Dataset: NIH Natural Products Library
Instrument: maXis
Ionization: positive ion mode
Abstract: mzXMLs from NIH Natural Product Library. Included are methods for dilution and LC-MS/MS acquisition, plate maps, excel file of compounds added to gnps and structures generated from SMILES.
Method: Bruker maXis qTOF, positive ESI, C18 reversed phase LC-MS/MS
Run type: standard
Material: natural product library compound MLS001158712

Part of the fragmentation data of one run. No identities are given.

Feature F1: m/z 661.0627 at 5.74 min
107.9683 87
128.9508 65
145.0358 82
163.1166 100
227.1303 67
229.1142 64
229.1443 65
233.1658 82
241.0879 73
265.0843 65
274.0439 95
293.1046 84
304.9048 65
311.3118 98
371.1512 84
393.8889 75
439.7671 71
461.8406 65
495.8180 73
524.1852 69
536.0350 64
639.9543 75

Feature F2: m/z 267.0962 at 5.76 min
98.9852 100
150.1275 11
151.1461 6
152.0676 6
158.0749 6
159.0323 7
161.0894 5
210.0694 7
223.1258 8
225.0504 8
238.1519 9
239.0650 10

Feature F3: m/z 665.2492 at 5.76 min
128.9530 68
135.0025 89
173.1072 81
223.9650 66
240.9211 70
250.1959 75
258.8864 68
269.1503 72
283.2663 87
337.8801 83
348.1047 60
357.1407 81
368.1856 62
395.2331 64
399.2235 58
444.7898 62
445.9028 70
477.2188 64
495.2022 87
653.8546 100
660.9681 62
663.2316 85

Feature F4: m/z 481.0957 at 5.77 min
98.9874 30
121.1028 36
134.0584 58
143.0842 40
162.9895 37
194.9785 33
204.0838 22
213.1440 36
220.9402 33
233.0959 43
251.9177 13
284.8832 34
302.9757 28
309.2294 47
343.1245 37
344.1317 37
355.1132 27
387.1595 34
391.9677 37
396.1731 100
397.1777 29
434.1881 41

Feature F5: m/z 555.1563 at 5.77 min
101.0635 44
107.0644 62
117.9608 28
148.1406 5
158.0124 37
209.2654 31
233.0564 27
233.0890 42
233.9992 46
252.8663 20
289.1537 100
291.1622 28
299.8796 33
300.9007 31
310.1751 23
321.1755 32
392.8271 22
413.3399 40
471.1341 20
509.3235 26
522.3096 43

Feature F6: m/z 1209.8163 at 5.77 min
161.0111 17
192.0107 22
233.0898 33
233.8805 19
272.9807 20
289.1500 100
290.1533 37
412.0663 17
451.1463 22
622.0766 24
646.8199 20
750.8389 19
812.2568 17
886.7563 22
910.6633 25
943.9606 19
944.0047 17
950.9185 17
966.9857 23
1081.1436 17
1129.6370 21
1169.6115 19

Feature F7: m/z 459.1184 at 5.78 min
100.0759 20
101.0352 41
101.0775 24
102.0378 18
134.0538 22
143.0818 93
191.0756 44
219.0621 100
220.0707 43
233.0838 17
259.0638 32
275.1273 77
276.1037 18
277.0702 18
315.1089 19
317.3137 17
318.1342 28
333.1410 17
371.1551 18
373.1362 20
374.1960 41
376.2055 17

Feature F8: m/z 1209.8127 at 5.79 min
203.1183 33
233.0868 41
282.2189 32
288.1949 56
289.1527 100
290.1714 38
308.1595 33
317.2003 38
450.0057 33
481.2406 69
508.8520 31
525.2795 31
563.0563 39
599.1012 29
605.8622 39
700.9545 28
730.2512 34
867.7519 32
914.8605 37
943.9960 29
963.7826 57
965.9835 29

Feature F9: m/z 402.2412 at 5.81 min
107.0829 14
129.9834 14
132.0656 5
136.1055 4
172.0691 12
188.0462 11
193.0103 9
196.9873 15
205.0743 5
239.0710 10
251.8481 3
283.2635 100
283.3332 14
283.9298 3
284.2658 11
296.1996 6
296.2819 11
302.2589 11
302.9097 3
345.2031 11
359.8808 8
379.0568 4

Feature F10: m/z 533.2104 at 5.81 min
109.0983 73
134.9447 90
164.8853 84
186.8962 88
190.0767 78
219.0066 67
219.1185 78
252.9358 78
268.1682 86
294.2505 65
297.2007 92
315.1087 100
334.8576 71
359.8242 75
374.6797 73
385.2390 67
389.2416 80
405.8959 88
424.2427 78
441.6638 73
486.1380 71
516.8021 80

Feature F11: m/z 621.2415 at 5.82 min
141.1575 100
228.1722 72
301.1768 51
329.1389 42
343.2976 56
343.7550 47
347.2955 32
349.8817 37
352.1937 53
365.1328 61
372.1601 19
424.8578 82
432.8121 46
449.7775 77
454.1143 46
465.2728 63
469.1660 49
516.3407 58
526.7993 39
527.3476 63
604.8776 63
618.3490 35

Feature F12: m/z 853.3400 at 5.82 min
107.9703 85
226.9596 63
309.9822 57
315.3702 75
325.1647 60
328.9584 68
369.1484 80
370.1471 62
507.3040 77
509.9028 85
514.7906 57
538.2720 75
602.5890 92
640.0547 60
648.0807 65
733.6323 68
792.8724 60
807.2104 57
810.0685 67
812.6479 62
851.3642 100
851.5584 70

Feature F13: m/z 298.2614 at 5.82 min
154.8696 11
162.0203 41
232.9895 70
240.2727 100
289.7747 28

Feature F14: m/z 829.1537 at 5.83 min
259.0623 72
289.1380 48
332.1548 49
369.1215 44
412.1777 44
414.1923 54
423.2141 46
465.1910 44
470.2096 43
555.2951 46
609.7820 50
660.8498 53
688.2581 47
701.2963 45
708.7528 43
717.2750 67
737.3213 70
756.2970 53
757.3236 45
761.3381 43
773.3227 100
774.3218 52

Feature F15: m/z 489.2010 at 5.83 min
156.8336 64
157.0156 66
168.0979 52
193.0516 52
211.1321 61
221.1944 84
249.9156 84
260.0050 49
262.8335 49
264.9318 44
278.2074 61
286.8885 56
331.1964 62
357.0244 39
357.1335 52
359.9260 74
363.1204 54
365.1403 51
401.0784 85
419.1460 61
419.1786 100
487.3541 54

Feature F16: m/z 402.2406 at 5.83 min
136.1170 19
137.1359 25
139.1124 23
140.0671 22
158.9342 20
192.8885 9
211.9918 24
230.8495 18
238.0718 15
250.9297 3
272.8950 21
283.2602 100
283.7989 15
284.1746 6
284.2708 39
285.2693 8
285.2929 26
296.2957 32
345.1585 24
345.9058 3
373.2089 20
385.1411 26

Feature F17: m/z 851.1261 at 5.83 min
107.9682 73
130.9947 55
165.0796 61
174.9344 69
204.0807 100
260.2650 59
263.1434 67
265.1586 72
377.8989 61
431.9428 56
463.8827 59
471.9245 59
537.2693 52
541.7451 52
561.9654 77
612.2271 55
678.0798 70
747.1597 69
751.8401 53
795.2965 52
795.4296 67
814.5209 55

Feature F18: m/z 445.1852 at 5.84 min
128.9597 64
159.8388 100
176.0285 65
185.0722 93
212.1686 96
218.0973 64
232.8101 47
241.0784 45
272.7569 52
324.3396 55
379.7566 21
383.1361 24
383.7129 36
395.2090 91

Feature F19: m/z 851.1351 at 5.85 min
134.0238 65
134.9977 54
165.0745 100
169.0954 75
175.9467 70
226.9442 62
317.1788 54
372.8861 66
380.1153 54
406.7986 61
427.1170 73
436.1682 56
442.0361 62
484.1959 69
507.8963 54
535.2491 62
537.2454 77
538.2535 55
615.8176 62
675.9857 58
764.8791 54
807.9485 66

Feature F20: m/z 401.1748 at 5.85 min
103.8708 4
126.1300 11
188.1171 28
227.8386 37
270.9751 32
271.0636 24
283.2624 100
284.2697 81
296.3058 15
297.1389 26
321.2146 19
335.0215 10
348.8178 37
368.2923 27
399.3108 19

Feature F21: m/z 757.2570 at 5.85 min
115.0841 69
151.0751 98
211.1379 62
236.9707 87
259.0048 98
313.2072 75
315.9005 77
326.8824 56
331.1567 87
357.1449 60
388.4723 94
403.9255 81
424.8741 79
500.8471 67
511.1619 52
540.3426 100
562.0552 73
568.8038 65
645.3475 71
649.0436 56
672.9849 56
747.7911 54

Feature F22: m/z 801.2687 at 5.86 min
107.9744 100
192.9466 48
200.1085 70
269.9833 70
295.7853 70
372.1677 64
448.8366 52
448.9210 64
459.2009 54
465.2126 89
470.1105 66
524.1850 84
535.3478 57
546.8762 48
558.8748 48
567.1247 50
583.4405 48
589.6826 64
653.0503 54
740.3806 50
747.9272 55
783.1901 57

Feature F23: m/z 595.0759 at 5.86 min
217.0816 82
253.1004 41
264.9059 61
289.8798 66
293.3055 30
307.3457 66
343.0616 70
361.2602 71
364.6880 100
371.1625 54
372.1754 64
373.1475 64
373.8590 34
376.8744 64
399.1517 80
441.1202 57
469.1272 59
474.1020 55
546.3643 57
549.1171 52
570.1241 39

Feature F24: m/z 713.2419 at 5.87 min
135.0002 47
141.0535 63
192.1871 46
199.0878 63
219.0832 71
258.8510 57
262.1114 44
274.1261 59
288.9114 47
291.9709 54
303.1349 69
310.3081 53
360.9047 61
391.2073 83
419.2195 50
440.7859 44
517.0962 64
596.6772 100
617.0579 49
653.3962 60
661.4385 51
681.7024 63

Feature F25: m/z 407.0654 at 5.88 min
180.0705 26
199.7694 4
212.1136 37
241.0813 42
243.7527 30
249.1360 100
252.9928 26
253.1067 44
259.0208 22
262.1146 50
283.0992 31
299.0391 30
310.1960 22
317.9241 26
340.1409 31
349.0557 35
362.1649 22
369.1446 27
374.1824 25
386.1574 27
405.2466 34

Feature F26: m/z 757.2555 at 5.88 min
158.9644 86
196.9816 67
257.1248 96
265.9695 82
270.2483 63
289.1754 58
302.1589 67
317.8952 61
353.9138 58
357.1394 68
371.1817 65
372.1639 60
374.9335 56
407.1830 100
409.8108 67
414.8422 79
425.2229 79
506.9230 68
550.1343 84
569.0649 58
602.1005 58
655.7640 60

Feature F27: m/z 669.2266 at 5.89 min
156.1365 100
183.1037 74
214.0602 53
216.0887 60
243.1286 61
246.1106 57
301.1733 64
303.1487 62
317.1646 47
332.1897 61
343.1280 50
356.8441 51
388.7469 66
403.3058 49
435.2211 49
456.9731 50
473.2920 55
478.1407 51
535.1919 49
588.8372 49
624.3817 53
665.4422 58

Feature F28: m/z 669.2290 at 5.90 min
123.0179 98
155.0691 69
158.9620 92
199.0907 100
202.0814 87
215.0865 69
243.1252 65
245.1126 73
262.0921 81
265.9631 75
290.2053 81
349.2753 81
357.1418 69
371.1639 92
391.1957 75
419.2283 67
427.2529 69
435.2309 71
456.7521 69
527.1102 77
531.1480 87
666.9117 67

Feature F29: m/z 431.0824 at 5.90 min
109.0255 23
121.0261 17
122.0354 20
122.0574 18
134.9447 19
138.0629 18
144.0762 17
151.9154 26
152.0456 24
158.0724 18
161.1020 17
167.0700 16
180.9369 20
181.1056 19
195.0636 100
201.1291 16
204.1085 18
214.1098 19
228.8131 18
232.1119 24
306.1224 17
311.1994 21

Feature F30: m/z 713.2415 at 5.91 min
218.9183 73
232.1215 73
240.8932 56
282.9649 51
288.1003 54
289.9206 64
331.1641 88
333.1519 63
371.1660 73
375.1996 58
407.1721 95
422.8665 81
431.2610 47
434.8518 61
439.1553 100
440.1470 54
485.2083 68
581.3755 56
620.7419 71
628.1024 69
710.4287 59
711.3626 49

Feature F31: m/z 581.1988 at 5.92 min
135.0002 62
140.0814 59
155.0744 71
158.9619 63
171.0629 55
184.1097 62
186.0755 55
200.1029 63
212.9377 56
221.1176 71
232.0881 55
243.1144 66
260.0565 64
261.0910 53
271.1456 100
287.1484 58
309.2224 59
331.1605 63
349.1897 59
432.9033 58
470.2445 56
509.2781 66

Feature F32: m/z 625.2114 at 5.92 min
124.9392 47
133.9869 39
145.0142 55
232.1124 46
245.0124 34
247.0233 38
252.1704 47
272.1461 47
273.1057 49
303.1454 40
371.1628 39
372.1717 100
376.2180 57
391.1799 47
394.8690 62
407.1721 35
433.9848 41
489.1399 48
518.3417 39
530.2769 51
557.5307 47
622.4293 52

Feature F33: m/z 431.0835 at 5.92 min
105.0680 9
109.0284 12
135.0418 15
139.0773 18
141.0157 10
152.0479 12
169.0854 11
181.0252 9
195.0656 100
195.1121 14
196.0665 20
216.1180 9
221.1176 11
232.1063 10
233.1232 10
250.9047 11
309.2643 9
311.2877 17
347.2102 12
351.1301 13
406.1487 9
429.1762 13

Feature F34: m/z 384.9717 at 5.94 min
121.1202 31
129.0708 34
133.0689 36
171.1198 36
185.0978 26
222.1130 40
241.0815 100
242.0931 37
254.9751 22
278.0083 25
296.2921 28
300.7313 4
310.1784 41
319.1881 11
324.3146 38
327.1163 42
339.0516 22

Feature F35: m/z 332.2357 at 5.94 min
176.1474 24
213.1555 39
240.2171 27
240.2682 100
241.0909 18
241.2729 45
264.9739 14
271.9589 9

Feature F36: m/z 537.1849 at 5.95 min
99.0428 51
121.0939 46
126.0664 58
127.0368 38
139.0702 61
151.9963 60
155.0698 33
160.9302 49
171.0602 56
186.0863 43
199.0919 100
217.0523 44
234.0539 40
243.1161 37
268.9085 37
287.1306 33
303.1452 36
325.1000 35
338.3190 41
357.1599 52
371.1669 32
465.2383 44

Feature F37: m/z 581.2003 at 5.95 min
158.9318 71
183.1010 70
188.0898 84
233.1535 98
241.0847 71
243.1180 68
245.1062 88
295.3131 80
313.1614 91
334.8575 62
379.0412 70
379.1535 66
383.1635 73
386.8421 100
404.7819 66
419.2072 62
449.2963 64
455.2048 70
474.8996 66
509.2557 62
537.2335 64
567.2716 100

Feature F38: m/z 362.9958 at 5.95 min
95.0822 9
128.0550 10
131.1249 9
142.0725 11
146.0971 9
154.0756 23
156.0868 10
157.1009 12
162.8802 10
175.0687 9
183.1199 10
199.1075 13
212.0837 21
212.9841 9
213.0913 13
218.9094 11
229.9614 9
241.0854 100
242.0903 10
250.1013 10
255.0991 24
297.9491 10

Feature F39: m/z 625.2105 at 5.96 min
107.9682 79
140.0695 91
170.0855 100
194.0984 70
195.0673 65
215.2381 70
216.9702 63
249.1045 68
301.8990 93
305.2036 72
316.8244 65
352.1226 56
357.1454 77
371.1578 61
387.0809 79
416.2134 70
477.2620 56
478.0623 88
561.8475 67
614.3860 61
621.4260 96
622.4286 67

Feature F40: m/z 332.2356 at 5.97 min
105.0740 43
132.9292 45
184.9396 13
200.0494 36
202.1294 33
223.0038 31
240.2616 100
240.8839 10
241.2663 52
242.2852 39
291.0092 38
330.2265 32

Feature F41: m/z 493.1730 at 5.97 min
127.0356 61
155.0664 73
156.0793 73
227.1241 63
228.1361 84
228.8976 61
243.1130 70
245.0190 63
272.0573 70
274.0833 64
319.1455 64
332.9374 64
340.0822 73
357.1449 100
369.1407 72
383.1392 61
402.1703 75
419.1600 66
419.1855 77
422.1668 70
423.1808 66
451.8776 69

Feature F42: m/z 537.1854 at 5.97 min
115.0734 46
127.0391 43
199.0962 43
241.0013 50
267.0872 49
269.9866 60
281.9646 39
285.8748 54
286.7943 41
291.8416 24
303.8560 39
337.3405 7
351.1598 59
357.1449 37
371.1798 100
416.3231 7
453.2833 26
453.9234 87
454.5172 24
490.3201 66
534.2346 30

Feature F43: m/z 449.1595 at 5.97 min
141.0228 61
222.0152 52
273.0036 100
277.0070 63
291.0228 55
295.0122 54
302.0132 49
337.0865 75
341.8167 67
351.1448 48
365.0833 52
365.1328 60
369.0872 49
377.1990 58
384.1549 64
387.1475 60
405.1609 61
411.6662 90
418.9709 75
419.1257 48
423.1633 78
437.1705 57

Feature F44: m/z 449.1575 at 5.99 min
95.0221 42
101.0555 40
128.0461 38
186.0863 37
195.0951 38
209.9626 38
236.9769 33
240.9859 36
256.0059 38
337.1889 36
351.1201 51
364.0764 38
369.1604 37
371.1587 38
383.1480 33
387.1555 64
401.1504 39
405.1602 100
417.3472 36
419.1697 44
435.8525 33
447.3369 36

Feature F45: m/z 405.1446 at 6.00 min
105.0802 87
134.1044 74
135.0048 57
136.9333 52
143.0627 74
145.1008 64
186.1705 52
211.0744 56
212.0992 71
219.0677 100
220.9992 74
221.1058 71
228.1138 77
229.9252 43
240.1277 68
240.9828 51
249.1266 66
256.1429 55
283.2658 55
284.2787 44
340.1814 69
401.7126 45

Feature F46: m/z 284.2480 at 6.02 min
95.0823 91
117.0719 45
146.0251 57
162.9489 59
176.9740 11
226.0788 100

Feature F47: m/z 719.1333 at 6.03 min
136.0754 34
156.9535 22
186.9100 32
220.0064 27
350.1762 22
371.1606 100
372.1591 45
372.1912 27
373.1537 25
373.1797 26
389.1399 33
391.3140 29
394.2408 27
398.8818 30
421.2324 43
424.7023 24
444.1103 24
465.8100 23
482.1534 28
522.9150 23
535.1280 29
539.3901 29

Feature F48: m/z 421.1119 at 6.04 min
141.9842 25
146.9818 21
149.0274 18
164.9929 16
203.0503 19
221.0572 35
222.0570 23
241.1747 23
248.0819 22
319.1389 21
321.1442 100
353.9256 3
373.2864 19
383.1407 22
412.2161 21
419.1956 19

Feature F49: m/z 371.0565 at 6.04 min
100.1134 49
101.0256 24
101.1136 24
130.0766 22
136.8427 32
137.1385 22
142.1566 100
143.1605 54
185.1267 23
202.1768 71
203.1893 21
213.0599 20
268.2631 30
282.2726 26
324.3224 70
325.3192 23
327.1780 20
328.1903 27
345.1739 28
345.2220 32
368.4170 30
369.4319 25

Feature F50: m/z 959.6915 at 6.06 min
135.0037 22
265.0390 27
291.1182 28
301.1460 31
316.1945 23
371.1618 100
372.1604 24
387.1519 27
392.3225 28
457.1522 30
505.1192 24
506.1799 22
510.1235 22
544.1713 24
544.5381 39
613.7012 26
629.1057 24
661.0349 31
699.2011 24
719.3189 36
749.3765 24
806.2831 23

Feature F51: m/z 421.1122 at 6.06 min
120.9627 28
146.9866 23
203.0446 33
206.8683 33
214.9144 31
221.0564 100
237.0905 20
249.7492 7
270.9951 13
313.2146 19
321.1412 59
321.3755 8
322.1216 18
322.1541 17
323.0760 32
357.1490 41
365.1826 20
419.1745 30

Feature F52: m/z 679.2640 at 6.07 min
233.1598 80
266.1808 49
313.2111 70
337.1344 100
356.8557 59
357.1489 51
365.1293 57
371.1611 57
372.1643 48
373.2170 69
383.2068 95
384.8565 69
387.1754 54
388.8101 69
389.1555 46
487.8865 69
501.1416 51
505.1327 66
546.2020 49
585.0864 67
591.1824 54
676.3975 62

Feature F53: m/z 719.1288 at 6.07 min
244.0047 23
262.9048 15
270.0392 16
270.2191 26
310.3751 19
333.0540 23
341.0963 16
357.1376 16
370.7565 29
371.1646 100
372.1595 19
372.9441 26
373.1154 21
384.0059 20
386.8191 14
406.7267 25
421.1823 20
421.2256 31
439.1363 14
613.0801 14
647.8431 12
717.5179 18

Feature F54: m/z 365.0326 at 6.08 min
105.0312 46
117.0675 37
119.0874 38
139.0445 46
145.1053 100
153.0656 33
175.0375 37
199.0401 29
209.1156 54
213.1556 10
215.0718 34
228.0700 42
243.0976 43
249.0952 5
257.1089 33
259.9217 30
291.1112 46
323.2261 38

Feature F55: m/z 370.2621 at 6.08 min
100.1106 45
125.9646 23
133.0624 14
142.1571 100
143.1628 22
159.8339 8
173.1281 17
200.0559 14
202.1740 31
202.1793 23
243.1100 18
291.0840 2
301.2218 23
304.8631 14
313.2074 14
324.3147 20
325.3263 19
328.9187 10

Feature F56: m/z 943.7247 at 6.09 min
152.9548 38
271.1555 35
327.9377 33
357.1525 47
358.1424 34
371.1654 100
371.3351 30
372.1487 31
415.2113 38
473.9028 39
504.1174 34
505.1189 39
507.9095 34
528.1204 41
543.1592 49
607.0726 35
611.0806 30
623.8647 51
658.1567 51
697.7121 38
707.3128 31
720.1054 31

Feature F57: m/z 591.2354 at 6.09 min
171.1072 82
199.0935 58
222.9117 48
337.9349 53
365.1291 100
370.8712 41
371.1629 67
372.1679 88
375.8006 50
443.6990 65
467.1336 45
471.5315 44
492.1023 53
522.8464 32
525.3067 59
532.1116 36
535.7585 44
553.4258 52
560.4005 67
569.4972 56
588.3207 61
589.4267 70

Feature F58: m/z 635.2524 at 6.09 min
147.9360 32
226.9473 36
302.1862 59
310.9501 8
345.1883 11
354.9706 38
357.1563 49
371.1652 100
371.3313 22
372.2523 21
401.1624 59
412.7856 14
429.2752 71
533.1635 44
537.1138 44
563.3679 52
627.5936 21

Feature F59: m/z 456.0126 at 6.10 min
180.9074 25
184.0152 38
229.9645 4
242.1459 31
243.0045 46
280.1030 23
309.2713 38
323.0544 17
371.1582 100
371.2891 11
372.1909 30
403.1580 26
413.2629 30
441.2039 17

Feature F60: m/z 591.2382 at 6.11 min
97.0545 100
181.1753 96
270.9197 89
288.1578 81
305.1691 70
320.1243 61
321.1649 83
323.1296 59
326.9834 69
334.1408 52
371.1544 46
373.1632 78
397.1426 74
401.1467 65
419.1913 54
419.7661 70
476.2369 93
538.1247 80
569.8063 54
577.1221 57
583.0950 39
587.0714 83
